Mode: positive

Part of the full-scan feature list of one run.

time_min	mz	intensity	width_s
6.39	114.969	1.1e1	6
6.39	875.181	8.1e0	5
6.41	801.214	2.9e1	4
6.41	130.009	2.1e1	8
6.41	115.964	1.7e1	10
6.41	110.519	5.1e0	5
6.42	874.177	2.4e1	3
6.44	141.960	5.3e1	29
6.44	186.957	5.0e1	22
6.44	182.975	1.8e1	4
6.44	255.215	1.2e1	5
6.44	143.037	7.6e0	6
6.44	102.011	1.4e1	9
6.44	111.518	9.1e0	7
6.45	141.958	5.0e1	8
6.46	258.887	9.1e0	4
6.46	165.985	7.1e0	4
6.47	111.984	2.7e1	27
6.48	158.005	3.0e1	7
6.49	100.506	1.5e1	4
6.49	139.960	8.0e0	6
6.49	143.043	6.1e0	3
6.49	113.016	6.1e0	7
6.52	156.964	1.4e1	5
6.54	117.933	9.2e0	4
6.55	169.981	2.4e1	6
6.55	127.968	6.1e0	7
6.55	102.019	1.9e1	5
6.55	149.021	5.1e0	4
6.56	159.970	1.4e1	8
6.58	186.959	5.2e1	5
6.58	149.956	1.0e1	5
6.59	171.989	1.5e1	4
6.59	145.961	6.1e0	5
6.60	124.953	6.1e0	2
6.60	137.972	6.1e0	6
6.61	154.994	1.9e1	6
6.62	149.961	8.1e0	5
6.62	139.026	5.7e0	5
6.64	157.999	2.9e1	7
6.64	112.961	1.5e1	5
6.66	186.955	4.1e1	4
6.66	113.015	6.2e0	7
6.67	142.964	8.1e0	7
6.67	102.084	6.9e0	5
6.69	137.992	7.1e0	5
6.69	117.931	5.3e0	5
6.70	154.990	2.9e1	6
6.70	102.013	1.2e1	4
6.72	130.006	1.9e1	14
6.72	145.927	1.6e1	4
6.72	114.972	1.1e1	10
6.73	171.993	1.5e1	8
6.73	111.519	1.2e1	3
6.74	115.968	2.4e1	4
6.74	110.018	2.4e1	14
6.75	112.016	3.8e1	36
6.75	241.881	1.1e1	4
6.76	186.958	5.2e1	11
6.78	117.930	6.3e0	4
6.80	140.962	6.1e0	4
6.82	241.886	1.4e1	5
6.86	154.992	1.9e1	4
6.86	130.010	1.9e1	5
6.87	169.974	1.7e1	6
6.87	111.982	2.2e1	6
6.87	159.963	1.0e1	5
6.88	115.965	2.5e1	10
6.89	112.513	6.1e0	6
6.90	186.954	4.8e1	7
6.90	171.994	1.5e1	4
6.91	100.508	1.5e1	3
6.92	199.993	8.1e0	8
6.93	143.954	9.1e0	5
6.94	158.003	3.2e1	28
6.94	154.987	1.9e1	5
6.94	130.006	1.9e1	6
6.95	156.974	9.7e0	4
6.97	139.984	1.5e1	12
6.98	111.985	2.1e1	6
6.99	112.960	1.8e1	3
7.00	186.958	4.6e1	15
7.00	271.062	1.7e1	5
7.00	171.994	1.5e1	6
7.00	114.971	1.0e1	6
7.03	497.135	2.6e1	6
7.03	147.972	5.1e0	4
7.04	182.978	1.4e1	3
7.04	130.005	1.4e1	4
7.04	100.507	1.3e1	6
7.04	116.971	6.1e0	3
7.06	137.991	7.1e0	5
7.08	102.088	9.1e0	4
7.08	109.016	5.1e0	3
7.09	139.990	1.2e1	7
7.09	143.955	1.2e1	3
7.09	714.071	1.5e1	3
7.09	429.992	1.3e1	5
7.10	141.957	4.8e1	5
7.10	330.075	1.8e1	5
7.13	158.007	2.7e1	5
7.14	529.150	1.7e1	3
7.15	383.152	4.9e1	5
7.16	294.214	4.4e1	3
7.16	374.290	3.5e1	4
7.16	307.091	3.0e1	7
7.16	177.128	2.0e1	4
7.16	367.180	1.8e1	5
7.17	713.364	2.1e1	3
7.18	154.992	2.1e1	4
7.18	159.112	1.3e1	6
7.19	149.133	2.7e1	6
7.19	171.992	1.5e1	9
7.19	133.103	1.0e1	5
7.21	145.926	1.3e1	8
7.22	557.155	1.7e1	2
7.22	497.130	1.3e1	4
7.23	158.002	2.7e1	7
7.23	241.883	2.0e1	8
7.24	169.978	2.1e1	9
7.24	154.997	1.8e1	4
7.26	102.089	8.1e0	10
7.26	112.959	1.6e1	6
7.26	114.977	1.4e1	5
7.26	113.015	8.1e0	7
7.27	158.005	3.2e1	4
7.27	140.962	9.1e0	5
7.28	171.995	1.2e1	4
7.30	528.156	3.0e1	6
7.30	117.933	8.1e0	4
7.30	143.041	6.1e0	7
7.30	243.886	5.1e0	4
7.31	102.021	1.2e1	4
7.31	111.980	2.7e1	6
7.31	169.980	2.1e1	3
7.31	139.986	2.0e1	7
7.31	130.007	1.9e1	4
7.31	100.011	6.1e0	4
7.33	112.963	1.6e1	3
7.33	143.962	1.3e1	3
7.35	186.956	4.8e1	12
7.36	154.997	1.8e1	4
7.36	112.519	8.1e0	6
7.37	102.087	8.1e0	5
7.37	110.518	5.1e0	5
7.39	110.018	2.7e1	43
7.40	171.989	1.7e1	9
7.42	171.996	1.8e1	7
7.42	111.522	1.2e1	5
7.42	159.962	1.1e1	6
7.44	258.900	1.2e1	5
7.45	186.955	4.5e1	5
7.45	112.015	3.5e1	20
7.45	171.149	6.4e0	4
7.46	169.978	1.6e1	8
7.46	1461.581	9.1e0	5
7.46	102.093	7.1e0	5
7.51	143.039	7.1e0	8
7.53	165.126	2.6e1	7
7.53	130.009	1.6e1	11
7.53	117.954	1.3e1	4
7.53	116.967	7.1e0	4
7.53	154.987	2.3e1	4
7.53	149.955	8.1e0	3
7.54	323.082	1.9e1	6
7.54	159.966	1.8e1	5
7.54	112.956	1.7e1	5
7.55	171.997	1.6e1	5
7.55	241.887	1.3e1	4
7.56	111.521	1.5e1	4
7.56	214.185	6.1e0	4
7.57	115.965	2.4e1	39
7.59	389.162	1.6e1	6
7.59	387.168	3.8e1	6
7.59	186.957	3.8e1	4
7.59	117.933	7.1e0	4
7.60	296.229	4.6e1	3
7.60	177.124	3.7e1	6
7.60	376.300	3.3e1	6
7.60	369.192	1.6e1	4
7.61	177.130	2.8e1	5
7.61	159.113	2.6e1	5
7.61	716.395	2.4e1	5
7.61	507.361	1.6e1	3
7.61	719.399	1.6e1	3
7.61	151.118	9.1e0	6
7.61	253.058	6.1e0	3
7.62	717.401	5.3e1	5
7.62	267.069	3.0e1	5
7.62	159.117	2.2e1	6
7.62	196.143	2.1e1	6
7.62	133.099	1.5e1	4
7.63	308.082	1.7e1	4
7.63	135.116	1.6e1	6
7.63	768.312	8.1e0	5
7.64	171.102	1.5e1	4
7.64	112.013	3.2e1	5
7.65	169.980	1.7e1	5
7.66	111.982	2.4e1	8
7.66	145.929	1.1e1	7
7.67	599.331	7.1e0	3
7.69	186.960	4.4e1	7
7.70	483.239	4.1e1	5
7.70	368.999	6.1e0	4
7.70	199.991	5.4e0	3
7.70	271.085	4.2e1	3
7.70	119.085	1.4e1	6
7.71	310.101	8.1e0	4
7.72	485.252	1.8e1	3
7.72	538.126	6.7e0	4
7.73	130.003	1.2e1	4
7.73	105.070	1.0e1	5
7.74	159.968	1.2e1	8
7.75	111.521	1.5e1	6
7.75	100.508	1.4e1	7
7.76	112.015	3.8e1	19
7.77	117.961	8.1e0	11
7.79	100.506	1.7e1	5
7.79	111.518	1.2e1	5
7.79	101.068	6.8e0	2
7.81	113.015	1.1e1	8
7.81	145.923	1.1e1	5
7.81	171.146	5.1e0	7
7.81	111.986	2.8e1	7
7.81	140.994	1.1e1	7
7.82	139.986	2.2e1	9
7.82	130.007	1.7e1	14
7.82	199.990	8.1e0	6
7.83	184.983	1.4e1	4
7.84	236.940	1.1e1	3
7.84	154.963	1.0e1	5
7.86	159.964	1.5e1	6
7.88	100.505	1.6e1	3
7.88	679.239	7.9e0	4
7.88	102.092	6.1e0	3
7.89	115.962	1.7e1	9
7.90	131.966	6.1e0	3
7.90	139.029	6.0e0	4
7.92	115.969	1.4e1	4
7.92	186.955	4.7e1	14
7.92	531.283	2.5e1	5
7.92	112.515	8.1e0	2
7.92	273.205	6.1e0	3
7.93	102.017	1.3e1	7
7.93	532.296	1.1e1	3
7.93	144.972	7.1e0	4
7.94	117.960	1.2e1	3
7.94	100.008	6.7e0	3
7.95	130.010	1.8e1	5
7.95	114.971	9.3e0	4
7.95	312.131	6.1e0	2
7.96	638.233	4.4e1	4
7.96	154.991	1.8e1	3
7.96	199.983	6.1e0	5
7.96	569.310	6.1e0	4
7.97	114.966	1.3e1	6
7.97	607.304	1.6e1	4
7.98	186.959	5.1e1	5
7.98	638.223	5.1e1	6
7.99	236.937	1.0e1	4
8.00	639.245	3.1e1	6
8.00	111.983	3.0e1	5
8.00	102.089	7.3e0	7
8.02	115.966	2.0e1	12
8.03	145.930	1.8e1	5
8.03	199.993	7.1e0	8
8.03	176.977	5.1e0	7
8.06	139.983	1.9e1	5
8.07	142.967	6.1e0	3
8.08	143.959	1.6e1	6
8.08	258.895	1.1e1	7
8.08	241.887	1.9e1	7
8.08	145.927	1.4e1	3
8.09	154.992	2.0e1	7
8.10	112.960	1.5e1	4
8.11	139.989	2.3e1	15
8.11	100.508	2.1e1	30
8.11	110.516	5.1e0	5
8.13	111.984	3.2e1	5
8.13	111.521	1.4e1	6
8.13	147.966	6.1e0	4
8.14	102.012	1.4e1	7
8.14	117.934	9.1e0	7
8.14	116.983	7.1e0	5
8.14	101.068	6.1e0	6
8.15	236.941	1.2e1	4
8.17	110.018	3.3e1	50
8.17	208.938	6.5e0	3
8.18	154.988	2.3e1	6
8.19	112.956	1.4e1	3
8.19	101.507	5.1e0	3
8.19	153.981	6.1e0	4
8.20	130.005	1.7e1	7
8.21	115.963	2.0e1	6
8.21	258.879	1.2e1	3
8.23	159.968	1.8e1	5
8.23	112.961	1.4e1	3
8.23	211.172	7.1e0	4
8.24	113.014	9.1e0	6
8.24	157.032	5.1e0	5
8.24	158.000	3.4e1	6
8.24	114.969	9.0e0	3
8.24	201.005	8.1e0	5
8.26	236.936	7.1e0	13
8.28	112.016	4.9e1	32
8.29	111.519	1.6e1	16
8.30	143.040	1.3e1	6
8.30	147.967	8.1e0	2
8.31	228.192	5.3e1	5
8.34	100.008	8.6e0	7
8.35	158.002	3.4e1	11
8.35	149.956	7.1e0	5
8.35	116.977	5.8e0	4
8.35	112.517	1.0e1	9
8.36	115.965	2.3e1	17
8.36	102.092	1.1e1	4
8.36	125.968	6.0e0	5
8.36	101.068	5.1e0	4
8.37	179.991	6.3e0	3
8.38	130.011	2.0e1	4
8.39	171.989	1.6e1	6
8.39	147.967	6.8e0	5
8.40	143.960	1.6e1	7
8.40	144.975	6.1e0	5
8.41	149.026	6.1e0	4
8.43	130.007	1.9e1	4
8.43	110.519	5.1e0	5
8.45	275.880	6.1e0	4
8.46	242.882	7.1e0	3
8.46	199.992	6.1e0	2
8.46	186.954	5.1e1	11
8.46	158.000	2.4e1	5
8.47	102.015	1.3e1	7
8.48	184.982	1.7e1	5
8.48	102.089	6.8e0	3
8.49	156.984	1.1e1	5
8.50	241.882	1.7e1	2
8.50	145.929	1.2e1	9
8.50	114.973	1.1e1	8
8.50	303.892	9.1e0	4
8.51	100.012	8.1e0	4
8.52	130.005	1.2e1	4
8.52	112.514	8.1e0	3
8.53	100.510	2.0e1	8
8.54	199.988	6.1e0	4
8.54	178.994	5.1e0	3
8.55	111.982	3.1e1	15
8.55	143.959	1.5e1	3
8.55	140.957	7.1e0	3
8.56	142.967	7.1e0	5
8.57	101.074	5.1e0	7
8.57	111.521	1.5e1	8
8.59	102.090	8.1e0	3
8.63	130.008	1.7e1	8
8.63	145.934	1.6e1	4
8.63	102.010	9.1e0	11
8.64	114.972	9.1e0	4
8.65	154.993	2.0e1	9
8.65	169.976	1.5e1	7
8.65	236.942	7.1e0	5
8.66	112.015	4.7e1	15
8.66	201.003	6.1e0	5
8.66	143.043	6.1e0	5
8.67	143.960	1.4e1	7
8.68	158.000	3.2e1	5
8.69	158.003	3.1e1	10
8.69	241.889	1.8e1	3
8.70	171.993	1.5e1	10
8.71	115.967	2.3e1	6
8.71	124.963	6.0e0	6
8.71	110.515	5.1e0	4
8.73	159.966	1.6e1	5
8.74	102.091	7.1e0	4
8.74	149.029	5.1e0	4
8.75	115.963	2.1e1	8
8.76	111.519	1.6e1	11
8.77	102.012	1.2e1	3
8.77	243.878	6.1e0	3
8.78	139.986	2.2e1	9
8.78	112.960	1.8e1	24
8.78	149.954	7.1e0	3
8.79	145.926	1.3e1	4
8.79	274.276	1.8e1	4
8.80	186.954	4.1e1	3
8.80	130.006	1.8e1	5
8.81	154.990	1.3e1	5
8.82	100.507	2.2e1	16
8.82	147.969	6.1e0	5
8.83	241.881	1.7e1	5
8.84	128.954	4.9e1	6
8.85	140.996	1.1e1	7
8.85	199.983	1.0e1	3
8.85	144.974	7.8e0	3
8.86	186.958	4.9e1	3
8.88	110.018	2.8e1	25
8.89	112.960	2.0e1	4
8.89	145.930	1.5e1	3
8.89	184.989	1.3e1	4
8.90	130.006	1.7e1	4
8.90	114.965	9.1e0	5
